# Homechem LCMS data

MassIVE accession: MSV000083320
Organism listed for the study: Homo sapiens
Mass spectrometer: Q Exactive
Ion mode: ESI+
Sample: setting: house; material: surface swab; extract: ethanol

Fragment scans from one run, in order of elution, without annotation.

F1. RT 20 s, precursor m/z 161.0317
85.013=42 88.990=35 103.024=195 115.006=41 115.024=37 116.107=40 121.034=66 131.019=44 133.017=290 133.034=999 147.024=37 151.027=57 151.045=276 161.030=982

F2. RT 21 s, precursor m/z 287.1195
82.945=38 135.003=49 144.063=61 160.961=86 178.971=55 183.074=29 186.976=28 190.988=42 204.987=50 227.100=96 232.982=138 250.992=250 257.111=261 287.121=999

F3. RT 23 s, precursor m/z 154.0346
82.014=35 100.024=100 103.024=19 109.959=31 110.060=19 113.008=150 118.035=34 131.019=999 136.024=56 136.048=21 149.029=214 154.035=503

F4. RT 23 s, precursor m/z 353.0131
135.003=999 146.023=49 155.028=58 170.996=49 182.033=79 191.039=105 200.045=45 208.970=97 219.017=52 242.054=86 263.059=48 272.064=170 280.992=211 353.014=121

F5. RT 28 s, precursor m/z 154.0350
82.014=31 100.024=110 109.959=107 112.967=45 113.008=157 118.035=34 126.055=50 131.019=999 131.055=74 136.024=55 136.075=43 149.029=214 149.066=46 154.035=505

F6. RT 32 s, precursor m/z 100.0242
77.008=22 82.014=220 82.065=18 95.019=5 100.024=999

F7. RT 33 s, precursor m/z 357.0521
100.991=29 119.001=31 145.017=44 163.028=174 181.038=31 189.043=161 207.054=290 231.053=18 233.070=493 251.080=263 275.080=17 277.096=999 295.107=25 357.052=738

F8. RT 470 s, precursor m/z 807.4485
91.903=24 307.915=12 407.955=13 687.500=215 807.447=999

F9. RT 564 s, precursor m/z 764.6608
83.086=38 89.060=91 89.088=34 91.905=127 95.085=41 121.964=41 132.897=40 159.914=38 255.231=417 269.247=567 283.263=999 296.072=46 297.278=383 353.255=46

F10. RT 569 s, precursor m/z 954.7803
83.085=27 85.101=47 89.060=105 91.904=18 95.086=23 97.101=17 133.085=21 228.088=17 269.247=29 283.263=999 311.294=494 714.686=16 907.716=17 954.779=82

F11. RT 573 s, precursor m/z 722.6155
85.101=37 89.060=81 95.086=14 109.101=20 227.200=258 255.231=999 283.262=275 562.471=16 722.618=34
